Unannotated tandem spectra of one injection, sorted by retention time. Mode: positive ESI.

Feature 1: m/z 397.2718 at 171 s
strong (>30%): 142.0856 254.2102 397.2685
medium (5-30%): 111.1189 128.0702 132.9693 136.9417 151.0938 153.0914 185.0177 196.0549 214.9190 236.0292 255.2099 257.1048 281.0715 282.9707 291.9419 304.0444 314.9000 320.9418 334.0643 335.8997 353.2018 354.9745 355.1936 367.1545 395.2157

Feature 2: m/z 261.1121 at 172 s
strong (>30%): 261.1108
medium (5-30%): 131.0004 140.9567 148.9995 176.9823 180.9246 185.9897 186.9861 197.9785 199.0225 202.9924 216.0594 217.1027 221.0435 224.0877 238.9307 241.0600 242.2489 258.1021

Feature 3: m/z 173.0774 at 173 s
strong (>30%): 173.0783
medium (5-30%): 150.0135
weak (<5%): 131.9292 131.9703 131.9974 149.1039 149.9411 167.9443 168.0233

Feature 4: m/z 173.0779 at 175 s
strong (>30%): 173.0790
medium (5-30%): 131.9359 149.9418 150.0137
weak (<5%): 121.1035 131.0030 132.0015 150.0755 152.9933 155.1036

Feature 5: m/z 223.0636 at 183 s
strong (>30%): 223.0621
medium (5-30%): 98.0259 119.0507 165.0257 172.9865 176.9862 182.9532 192.0169 207.0223 208.0386 209.0115 211.0878
weak (<5%): 123.0776 186.9000 190.9635 195.0042 198.9586 199.0095 211.7863

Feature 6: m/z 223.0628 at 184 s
strong (>30%): 183.9450 223.0643
medium (5-30%): 113.9586 141.9599 151.0426 162.9991 167.0240 175.0003 182.9370 186.9945 190.0208 190.9973 195.0027 200.9768 206.9968 207.0361 208.0332 209.0055 214.9464 217.9966

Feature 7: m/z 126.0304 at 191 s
strong (>30%): 84.9597
medium (5-30%): 79.0230 103.0177 110.9826 112.9361 114.0302 123.0188

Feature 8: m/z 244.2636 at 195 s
strong (>30%): 244.2652
medium (5-30%): 77.0062 106.0776 130.9846 156.1359 166.9783 173.0159 175.0291 177.0855 178.9812 199.9724 202.2222 240.0286
weak (<5%): 184.9848 221.0173

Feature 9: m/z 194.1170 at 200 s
strong (>30%): 194.1193
medium (5-30%): 133.0882 134.9572 135.0409 138.1241 148.9915 149.9922 150.9319 151.0891 152.9300 157.0754 168.9479 170.9575 188.9725

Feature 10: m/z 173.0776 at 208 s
strong (>30%): 173.0774
medium (5-30%): 122.0287 131.9297 150.0137
weak (<5%): 75.9825 132.0022 137.9619 144.9866 149.9391 163.0523

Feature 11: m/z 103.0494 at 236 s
strong (>30%): 88.0229 97.0275
medium (5-30%): 79.0174 91.0263 99.0271 100.0345 103.0496
weak (<5%): 75.0122

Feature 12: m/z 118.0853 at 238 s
strong (>30%): 118.0842
medium (5-30%): 76.9257 107.0226 112.9910

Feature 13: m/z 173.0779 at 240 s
strong (>30%): 173.0781
medium (5-30%): 131.9297 132.9316 140.0596 149.9390
weak (<5%): 105.0140 130.0576 140.0330 149.9018 150.0168

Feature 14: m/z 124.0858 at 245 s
strong (>30%): 124.0861
medium (5-30%): 79.0546 84.9566 88.0222 89.0616 98.0250 120.9785

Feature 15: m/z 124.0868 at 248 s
strong (>30%): 124.0873
medium (5-30%): 100.0220
weak (<5%): 90.9467

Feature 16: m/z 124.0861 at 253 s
strong (>30%): 124.0865
medium (5-30%): 77.0377 84.9607 91.0293 105.0428 113.0358
weak (<5%): 100.9405

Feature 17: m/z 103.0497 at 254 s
strong (>30%): 88.0222 97.0276
medium (5-30%): 79.0168 87.9801 90.0187 92.9475 98.0308 99.0221 100.0336 103.0489
weak (<5%): 84.9602 96.9429

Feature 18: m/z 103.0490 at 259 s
strong (>30%): 79.0199 88.0222 97.0281
medium (5-30%): 79.0038 91.9048 103.0501

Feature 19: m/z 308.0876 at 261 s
strong (>30%): 285.0695 303.0778
medium (5-30%): 125.0177 131.0001 135.0934 151.0302 154.9469 178.0530 182.0392 205.1874 242.9695 255.9892 256.9735 258.9753 261.0326 261.0699 266.9859 267.0634 272.9982 273.1095 284.0139 285.0322 286.0788 286.1468 287.0638 293.1275 304.0480 308.0855

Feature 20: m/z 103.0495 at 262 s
strong (>30%): 88.0231 97.0297
medium (5-30%): 78.9815 79.0174 97.0057

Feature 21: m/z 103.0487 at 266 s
strong (>30%): 88.0228 97.0272
medium (5-30%): 79.0170 87.9833
weak (<5%): 100.1339

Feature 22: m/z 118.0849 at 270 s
strong (>30%): 118.0846
medium (5-30%): 81.0248 113.0196 115.9842

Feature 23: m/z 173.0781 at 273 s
strong (>30%): 173.0784
medium (5-30%): 84.9573 131.9273 132.0045 134.9958 149.9397 150.0121 153.8926 168.0190

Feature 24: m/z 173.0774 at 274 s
strong (>30%): 173.0763
medium (5-30%): 131.9309 134.9945 148.9717 149.9420 150.0137
weak (<5%): 108.9112 113.9627 117.0681 130.0546 155.9684 167.0196 167.9484 169.9349

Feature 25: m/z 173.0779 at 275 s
strong (>30%): 173.0773
medium (5-30%): 149.9393 150.0125 150.9419 167.9492
weak (<5%): 131.9969 140.0301 151.0154 170.0003

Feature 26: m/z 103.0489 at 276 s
strong (>30%): 88.0221 97.0273
medium (5-30%): 79.0197
weak (<5%): 79.0057 84.9594 98.0348

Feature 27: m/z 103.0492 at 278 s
strong (>30%): 79.0191 88.0229 97.0279
medium (5-30%): 89.0219 100.0316 100.1012
weak (<5%): 98.0231 103.0460

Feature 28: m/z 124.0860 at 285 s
strong (>30%): 124.0865
medium (5-30%): 100.9429

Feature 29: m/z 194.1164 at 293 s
strong (>30%): 194.1186
medium (5-30%): 133.0856 135.0456 163.0385 170.9534 182.1079 182.9591 184.8659
weak (<5%): 116.9614 152.9436 154.9653 155.1970 170.9338 184.9891 189.9628

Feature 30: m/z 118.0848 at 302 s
strong (>30%): 118.0860
medium (5-30%): 91.0521 98.0181

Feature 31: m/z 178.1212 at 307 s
strong (>30%): 178.1196
medium (5-30%): 119.0329 119.0458 133.9600 144.9839 150.0109 159.0080

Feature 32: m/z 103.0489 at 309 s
strong (>30%): 88.0229 97.0280
medium (5-30%): 79.0178 97.0102 100.0294 103.0493

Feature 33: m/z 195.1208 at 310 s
strong (>30%): 107.0704 133.0896 135.0435 171.0084 176.9566 195.1174
medium (5-30%): 89.0569 115.9994 154.0422 176.1056 191.9851

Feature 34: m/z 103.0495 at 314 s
strong (>30%): 79.0169 88.0217 97.0283
medium (5-30%): 90.0182
weak (<5%): 88.0780 91.0835

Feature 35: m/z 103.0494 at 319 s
strong (>30%): 88.0225 97.0274
medium (5-30%): 79.0125 103.0462
weak (<5%): 100.0331

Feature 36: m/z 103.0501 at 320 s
strong (>30%): 79.0177 88.0234 97.0273
medium (5-30%): 98.0288
weak (<5%): 97.0105 100.0318 103.0478

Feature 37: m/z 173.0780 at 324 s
strong (>30%): 173.0766
medium (5-30%): 76.9284 131.9253 149.9388 150.0139 151.9393
weak (<5%): 130.0607

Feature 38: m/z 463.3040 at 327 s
strong (>30%): 463.2992
medium (5-30%): 167.0234 185.9572 187.0180 206.8561 238.9012 242.9655 246.9106 270.8600 280.9219 283.0708 301.0106 301.9590 322.2211 364.7198 378.8913 381.9207 385.8858 403.1999 409.8307 410.7910 419.0212 419.1756 426.9032 434.3333 438.9539
weak (<5%): 334.8882 354.1996

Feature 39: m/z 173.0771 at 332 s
strong (>30%): 173.0789
medium (5-30%): 130.0610 131.9273 132.0014 132.8848 143.9968 149.9424 150.0169 167.9478

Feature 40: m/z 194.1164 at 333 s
strong (>30%): 194.1177
medium (5-30%): 133.0810 135.0302 140.9024 147.0350 147.1417 151.0842 151.9508 152.9380 166.0866 167.9519 170.0453 175.9135
weak (<5%): 150.9288

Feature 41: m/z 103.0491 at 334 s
strong (>30%): 88.0232
medium (5-30%): 79.0168 84.9580 97.0269 103.0499
weak (<5%): 79.0833

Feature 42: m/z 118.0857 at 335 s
strong (>30%): 118.0861
medium (5-30%): 98.9865

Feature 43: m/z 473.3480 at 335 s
strong (>30%): 473.3420
medium (5-30%): 79.0201 80.9456 188.8277 194.9580 244.0757 245.9078 250.9056 297.9847 303.0192 304.8075 340.8501 360.8721 362.9154 364.2326 371.1339 371.1689 376.9151 384.8498 403.9098 412.9516 426.0784 427.0091 432.8497 433.0226 442.4590 448.4932 456.9969

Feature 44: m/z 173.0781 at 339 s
strong (>30%): 173.0780
medium (5-30%): 131.9320 148.9743 149.9978 150.0167 154.9645 155.9742 162.0073 167.9555
weak (<5%): 74.9286 131.9751 159.0612

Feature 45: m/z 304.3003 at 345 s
strong (>30%): 304.3023
medium (5-30%): 115.0341 128.9853 136.9981 146.0463 166.0623 169.9761 174.9786 188.8902 222.9220 226.8946 239.0102 245.1550 267.8376 298.9088

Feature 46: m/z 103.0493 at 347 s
strong (>30%): 79.0172 88.0231 97.0293
medium (5-30%): 91.0268 100.0284 103.0487
weak (<5%): 97.0516

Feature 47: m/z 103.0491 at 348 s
strong (>30%): 88.0228 97.0268
medium (5-30%): 79.0136 89.0189 91.0281 98.0266 100.0338
weak (<5%): 97.1192

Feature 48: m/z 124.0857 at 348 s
strong (>30%): 124.0860
medium (5-30%): 84.9564 100.0321

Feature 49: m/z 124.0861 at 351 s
strong (>30%): 113.9597 124.0866
medium (5-30%): 84.9577 88.0206 111.0375

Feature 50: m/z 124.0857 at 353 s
strong (>30%): 124.0866
medium (5-30%): 84.9592 112.0358 113.9611

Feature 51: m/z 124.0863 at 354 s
strong (>30%): 124.0851
medium (5-30%): 113.9656

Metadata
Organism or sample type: Mus musculus
Mass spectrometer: Bruker impact HD (Q-TOF)
Study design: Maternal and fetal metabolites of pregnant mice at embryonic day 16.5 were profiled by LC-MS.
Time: embryonic day 16.5
Study: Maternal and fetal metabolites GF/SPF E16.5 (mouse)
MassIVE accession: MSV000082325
